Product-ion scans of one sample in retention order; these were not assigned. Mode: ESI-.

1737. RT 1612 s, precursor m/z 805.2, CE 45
strong (>30%): 100.1 101.3 113.0 124.9 138.9 144.3 154.5 174.9 215.7 218.1 315.4 332.3 351.9 417.2 460.6 509.7 652.8 805.2
medium (5-30%): 116.6 118.2 198.8 459.1

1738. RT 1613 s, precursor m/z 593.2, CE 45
strong (>30%): 146.9 386.0 494.9 593.2
medium (5-30%): 154.8 161.0 164.1 170.4 174.5 204.7 243.0 261.7 297.0 469.6 495.7 572.1 586.9

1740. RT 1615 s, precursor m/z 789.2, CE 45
strong (>30%): 789.2
medium (5-30%): 105.8 115.9 123.4 129.6 166.3 182.6 193.6 222.3 236.5 239.8 242.2 284.9 289.2 345.4 384.7 390.3 471.4 543.9 615.9 716.6 760.8

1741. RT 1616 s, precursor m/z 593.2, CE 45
strong (>30%): 593.2
medium (5-30%): 102.2 132.1 132.7 136.1 143.7 196.5 242.7 299.2 308.8 313.2 318.6 335.1 368.5 425.4

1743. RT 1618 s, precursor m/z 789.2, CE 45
strong (>30%): 789.2
medium (5-30%): 182.9 189.4 221.2 257.2 274.0 302.6 385.5 470.2 485.4 572.1 588.8 610.5 658.8

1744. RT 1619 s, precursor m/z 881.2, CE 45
strong (>30%): 114.0 116.4 135.0 139.4 153.1 166.3 166.9 206.9 213.0 226.6 258.7 291.7 302.7 336.9 398.3 455.1 881.2
medium (5-30%): 104.8 105.9 119.2 131.8 708.6

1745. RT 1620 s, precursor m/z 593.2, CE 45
strong (>30%): 593.2
medium (5-30%): 107.0 110.9 124.6 128.1 175.2 194.4 201.0 229.8 259.7 268.9 303.3 324.3 326.2 349.8 420.9 517.8 552.8

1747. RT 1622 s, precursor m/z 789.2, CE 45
strong (>30%): 789.2
medium (5-30%): 109.9 110.6 113.0 113.4 113.4 132.9 133.1 136.9 161.0 169.9 176.8 191.1 230.2 230.6 329.0 336.7 341.7 426.3 576.7

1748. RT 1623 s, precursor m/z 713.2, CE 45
strong (>30%): 669.2 713.2
medium (5-30%): 108.1 109.0 116.8 123.1 127.5 146.4 165.3 342.8 362.5 376.3 449.0 471.1

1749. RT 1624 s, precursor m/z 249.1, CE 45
strong (>30%): 116.6 116.6 123.8 149.8 155.7 176.7 196.5

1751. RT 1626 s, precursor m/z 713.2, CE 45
strong (>30%): 669.2 713.2
medium (5-30%): 104.2 109.2 116.6 121.1 126.5 129.0 142.4 144.9 146.0 154.2 170.1 200.8 213.0 215.5 311.2 556.0 588.4 632.4 670.2

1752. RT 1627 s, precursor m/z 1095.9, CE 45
strong (>30%): 148.2 148.2 170.0 182.5 182.9 212.2 245.7 257.6 284.4 284.6 288.5 293.5 335.6 346.8 430.4 441.6 462.5 735.3 750.5

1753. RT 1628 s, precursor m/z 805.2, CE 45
strong (>30%): 102.8 111.6 121.0 122.6 126.9 137.4 147.6 209.8 211.0 253.6 278.7 317.3 346.6 494.7 723.8 803.1 805.2

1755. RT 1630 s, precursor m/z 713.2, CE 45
strong (>30%): 713.2
medium (5-30%): 142.1 146.8 171.6 181.5 234.8 254.5 255.8 273.3 421.9 529.8 566.0 669.2 670.2

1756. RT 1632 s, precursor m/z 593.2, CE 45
strong (>30%): 593.2
medium (5-30%): 100.5 102.4 105.3 131.4 156.6 171.2 183.2 210.0 275.8 299.1 449.4 494.0 554.0 570.3

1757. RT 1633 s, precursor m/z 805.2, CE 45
strong (>30%): 108.7 128.1 135.3 158.2 160.8 168.4 192.0 228.7 239.1 321.9 329.8 406.2 406.6 483.4 609.3 805.2
medium (5-30%): 162.3

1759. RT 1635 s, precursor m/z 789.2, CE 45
strong (>30%): 789.2
medium (5-30%): 114.8 115.5 120.2 156.1 161.7 163.2 167.8 195.1 214.0 233.3 311.6 350.1 384.9 430.4 502.6 585.5 619.2 623.2 735.5

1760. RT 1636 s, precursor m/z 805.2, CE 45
strong (>30%): 101.6 104.1 104.5 131.8 140.4 149.9 165.4 175.2 202.2 213.3 230.3 283.8 346.2 351.4 370.5 805.2

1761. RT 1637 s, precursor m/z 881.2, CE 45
strong (>30%): 105.9 220.4 506.9 881.2
medium (5-30%): 107.2 110.6 133.2 144.4 144.7 148.1 150.9 164.5 172.5 181.9 250.9 252.1 319.3 334.4 334.4 434.5

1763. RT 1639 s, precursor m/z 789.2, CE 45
strong (>30%): 789.2
medium (5-30%): 104.3 105.1 114.5 116.7 145.9 154.9 157.6 186.4 193.0 197.9 202.7 213.1 232.3 235.8 235.9 259.6 304.2 307.7 333.6

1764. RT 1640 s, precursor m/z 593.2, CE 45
strong (>30%): 138.3 140.1 593.2
medium (5-30%): 102.8 112.2 121.5 127.9 132.6 167.6 174.5 194.5 194.5 203.0 215.2 266.2 282.3 298.8 378.8 395.5 426.8

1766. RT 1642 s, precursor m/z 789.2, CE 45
strong (>30%): 789.2
medium (5-30%): 110.3 119.9 121.5 124.1 132.1 137.3 139.7 147.2 151.0 153.8 174.0 181.3 201.3 205.5 283.8 364.2 627.8 644.2

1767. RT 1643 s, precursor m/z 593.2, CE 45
strong (>30%): 129.8 152.1 234.5 260.9 368.4 415.2 593.2
medium (5-30%): 100.0 100.7 106.2 112.9 115.8 125.7 528.6

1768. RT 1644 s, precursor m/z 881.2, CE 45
strong (>30%): 120.6 155.9 159.4 874.1 881.2
medium (5-30%): 104.7 116.0 122.8 131.2 157.6 160.6 201.5 212.8 212.9 262.4 264.1 300.7 376.9 464.6 487.2 540.5 578.6

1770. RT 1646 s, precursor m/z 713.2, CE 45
strong (>30%): 669.2 713.2
medium (5-30%): 111.3 115.2 115.2 122.2 155.4 166.9 241.6 269.8 272.3 284.3 325.6 349.8 412.1 541.9

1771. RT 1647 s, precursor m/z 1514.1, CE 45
strong (>30%): 103.3 112.2 121.9 129.2 143.3 144.5 159.0 297.9 322.2 450.0 479.8 562.1 562.6 666.6 1192.2 1214.0 1286.1 1501.7

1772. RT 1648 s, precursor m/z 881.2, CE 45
strong (>30%): 598.3 761.9 881.2
medium (5-30%): 102.0 103.1 136.9 148.2 155.5 169.4 169.9 180.6 181.7 252.7 262.2 263.3 364.0 374.5 461.3 504.6 561.0 665.5

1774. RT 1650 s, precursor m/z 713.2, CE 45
strong (>30%): 669.2 713.2
medium (5-30%): 112.1 113.1 117.8 134.1 165.2 166.2 198.5 304.3 305.9 326.0 326.9 463.7 653.4 670.2 671.9 672.0

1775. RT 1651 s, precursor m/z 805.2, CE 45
strong (>30%): 100.9 158.2 161.1 164.0 165.3 168.6 193.5 355.3 365.9 414.5 557.2 805.2
medium (5-30%): 111.9 379.4 399.3

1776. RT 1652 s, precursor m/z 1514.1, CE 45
strong (>30%): 123.0 139.4 142.3 154.3 171.8 175.0 185.5 232.2 315.2 316.3 376.3 509.8 625.9 699.1 715.5 776.6 918.4 1091.3 1315.8

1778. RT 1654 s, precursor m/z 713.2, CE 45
strong (>30%): 669.2 713.2
medium (5-30%): 102.4 105.1 107.2 110.6 121.9 130.0 145.0 176.0 186.1 208.3 223.1 223.9 258.7 271.1 438.5 443.8 617.5 637.4

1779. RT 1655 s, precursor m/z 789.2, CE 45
strong (>30%): 789.2
medium (5-30%): 100.8 107.9 114.3 124.4 130.2 135.6 141.3 158.2 247.9 301.1 351.1 395.8 472.7 512.4

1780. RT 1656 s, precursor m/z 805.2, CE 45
strong (>30%): 102.1 106.6 121.6 126.7 168.4 169.4 230.6 232.4 263.8 315.9 347.1 384.3 402.4 593.5 695.0 758.3 805.2

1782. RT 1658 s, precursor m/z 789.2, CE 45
strong (>30%): 789.2
medium (5-30%): 101.5 107.7 113.4 117.3 152.6 184.6 232.0 240.1 346.2 396.5 555.7 756.2

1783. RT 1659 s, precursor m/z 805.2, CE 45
strong (>30%): 110.3 123.4 178.3 204.8 238.8 259.5 300.1 346.8 537.2 612.3 623.1 642.6 805.2

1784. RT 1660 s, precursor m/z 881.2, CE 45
strong (>30%): 101.3 116.2 119.0 144.7 162.0 188.4 287.3 323.3 346.4 471.6 590.6 595.4 794.7 881.2
medium (5-30%): 101.9 120.2 130.7 160.3 180.9 276.3 303.0 351.8

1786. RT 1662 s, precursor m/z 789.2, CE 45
strong (>30%): 789.2
medium (5-30%): 103.9 107.4 113.4 118.8 166.0 174.1 220.0 240.0 281.6 431.3 459.5 645.1 750.2 759.6

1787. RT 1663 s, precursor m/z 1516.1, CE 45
strong (>30%): 117.1 154.7 168.9 180.5 181.0 199.3 263.3 283.1 311.2 423.4 510.9 521.2 529.6 592.4 680.9 889.2 1129.4

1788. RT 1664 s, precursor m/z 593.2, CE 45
strong (>30%): 122.0 123.1 133.1 173.8 211.2 211.5 244.7 246.3 268.1 294.4 350.2 363.8 408.2 410.3 593.2
medium (5-30%): 141.3 316.4 545.6

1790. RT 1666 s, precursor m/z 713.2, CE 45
strong (>30%): 669.2 713.2
medium (5-30%): 103.4 103.6 105.9 111.4 113.2 162.2 163.6 226.9 251.6 258.8 275.7 280.4 296.3 465.5 657.1 659.0 695.9

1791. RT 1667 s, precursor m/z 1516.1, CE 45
strong (>30%): 104.1 126.3 130.9 138.9 138.9 156.5 169.9 185.5 190.9 307.8 492.4 589.0 728.2 830.4 839.1 1099.6 1129.3 1174.8 1182.6 1245.1 1368.9 1395.5

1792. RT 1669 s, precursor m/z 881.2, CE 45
strong (>30%): 881.2
medium (5-30%): 113.7 129.3 131.6 140.1 148.0 161.1 195.7 225.4 250.5 294.0 308.3 369.3 391.4 433.5 436.7 559.7 748.6 843.9

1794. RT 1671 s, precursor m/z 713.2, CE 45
strong (>30%): 669.2 713.2
medium (5-30%): 104.1 111.5 126.3 130.6 136.8 137.6 183.7 189.0 197.6 215.1 251.9 274.5 327.2 344.5 368.0 439.3 461.0 571.5 579.1 670.2

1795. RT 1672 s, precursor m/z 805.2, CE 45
strong (>30%): 102.4 110.3 112.6 115.3 292.8 325.0 482.9 565.6 625.0 775.6 805.2
medium (5-30%): 176.4 207.4 239.5 242.2 250.1 276.2 431.6 526.2 601.5

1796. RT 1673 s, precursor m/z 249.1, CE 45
strong (>30%): 249.1
medium (5-30%): 146.9 149.2 156.7 237.4

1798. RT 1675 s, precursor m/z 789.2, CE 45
strong (>30%): 789.2
medium (5-30%): 109.9 133.1 137.3 156.5 178.8 235.7 261.8 309.4 335.7 468.3 613.8

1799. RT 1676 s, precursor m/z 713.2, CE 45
strong (>30%): 713.2
medium (5-30%): 101.3 148.0 174.7 200.5 213.1 386.3 410.2 420.1 463.3 467.3 512.5 669.2

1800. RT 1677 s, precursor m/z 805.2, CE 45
strong (>30%): 477.7 805.2
medium (5-30%): 144.9 146.5 165.0 196.6 226.8 246.8 262.7 274.9 324.4 412.0 452.5 524.4

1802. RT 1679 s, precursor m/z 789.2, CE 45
strong (>30%): 789.2
medium (5-30%): 104.6 109.7 118.8 121.3 123.1 197.8 267.7 300.3 326.5 383.2 571.2 657.5 708.4

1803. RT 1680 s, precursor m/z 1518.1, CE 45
strong (>30%): 113.7 125.7 129.7 136.8 148.7 169.0 189.9 217.5 237.9 238.4 245.1 262.6 322.3 347.9 347.9 431.3 448.8 532.3 812.8 815.2 1122.2

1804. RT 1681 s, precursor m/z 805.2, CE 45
strong (>30%): 145.6 377.2 477.3 591.0 724.6 805.2
medium (5-30%): 103.1 109.4 110.2 119.3 135.1 212.3 217.8 247.6 268.8 350.8 454.6 469.3 502.4 619.4

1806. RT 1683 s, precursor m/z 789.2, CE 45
strong (>30%): 789.2
medium (5-30%): 111.2 142.2 144.6 145.0 157.4 161.7 181.3 182.9 187.4 237.1 244.5 256.4 262.6 414.0 432.0 434.7 693.9 718.4 743.3

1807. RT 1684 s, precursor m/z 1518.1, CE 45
strong (>30%): 108.3 110.2 113.0 124.7 166.2 169.9 174.3 175.0 178.6 183.5 195.5 200.9 205.7 208.2 306.2 356.8 383.0 548.7 652.2 783.9 910.6 970.6

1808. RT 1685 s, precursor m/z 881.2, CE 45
strong (>30%): 456.8 881.2
medium (5-30%): 109.9 120.8 126.0 139.1 147.8 152.5 157.7 171.1 185.4 199.6 401.1 656.9 743.0 827.2 832.1

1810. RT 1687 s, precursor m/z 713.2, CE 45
strong (>30%): 713.2
medium (5-30%): 100.4 107.9 110.4 111.8 112.0 141.0 167.1 180.0 183.3 197.9 217.3 220.8 231.1 254.9 273.4 278.2 288.3 644.0 645.1 669.2 702.2

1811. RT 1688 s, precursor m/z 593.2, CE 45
strong (>30%): 593.2
medium (5-30%): 121.1 139.0 146.7 147.7 159.3 171.8 172.6 175.0 219.4 300.9 309.4 349.2 352.7 387.8

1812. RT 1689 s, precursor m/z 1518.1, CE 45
strong (>30%): 100.9 103.3 110.5 130.7 140.4 155.0 168.9 185.1 216.2 225.1 271.7 304.6 317.9 352.5 602.8 707.9 986.4 1030.1 1129.4 1300.6

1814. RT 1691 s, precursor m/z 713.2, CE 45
strong (>30%): 669.2 713.2
medium (5-30%): 101.4 120.3 161.1 190.2 202.5 255.2 289.2 317.3 361.9 366.0 393.5

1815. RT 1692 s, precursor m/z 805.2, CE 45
strong (>30%): 223.1 234.4 237.7 242.6 805.2
medium (5-30%): 123.5 138.3 153.4 216.2 296.6 418.6 428.6 556.8 767.2

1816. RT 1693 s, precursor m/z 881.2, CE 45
strong (>30%): 128.7 881.2
medium (5-30%): 111.5 115.8 125.6 269.7 312.5 328.0 332.6 634.6 681.9 868.9

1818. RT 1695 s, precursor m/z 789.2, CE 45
strong (>30%): 789.2
medium (5-30%): 114.5 114.9 115.5 125.1 126.6 134.1 136.9 143.0 145.0 167.1 188.8 201.2 241.8 242.4 270.5 320.6 453.5 557.3 720.6 778.4

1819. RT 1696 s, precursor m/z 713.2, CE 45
strong (>30%): 669.2 713.2
medium (5-30%): 101.0 112.6 118.3 142.8 159.8 194.7 196.5 202.5 250.3 276.3 373.6 542.4 588.8 644.8 670.2 693.6

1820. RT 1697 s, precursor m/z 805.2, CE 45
strong (>30%): 805.2
medium (5-30%): 115.6 119.9 139.8 144.6 170.9 180.8 205.9 211.8 221.3 261.4 272.6 282.8 328.1 378.9 393.7 439.6 569.4 640.9

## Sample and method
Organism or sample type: Hevea confusa
Instrument: Thermo LTQ XL
Preparation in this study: Latex extracted with chloroform then methanol, with LPC 18:1-d7 internal standard. UltiMate 3000 with C18 column, LTQ Orbitrap XL, positive and negative modes. MS-DIAL processing.
Sample: method: negative mode, reversed phase C18; material: latex; species: H. confusa; sample source: Latex; chromatography: Reversed phase; CERI L-column3 C18 Metal-Free column (100 x 2mm, 2µm)
Project: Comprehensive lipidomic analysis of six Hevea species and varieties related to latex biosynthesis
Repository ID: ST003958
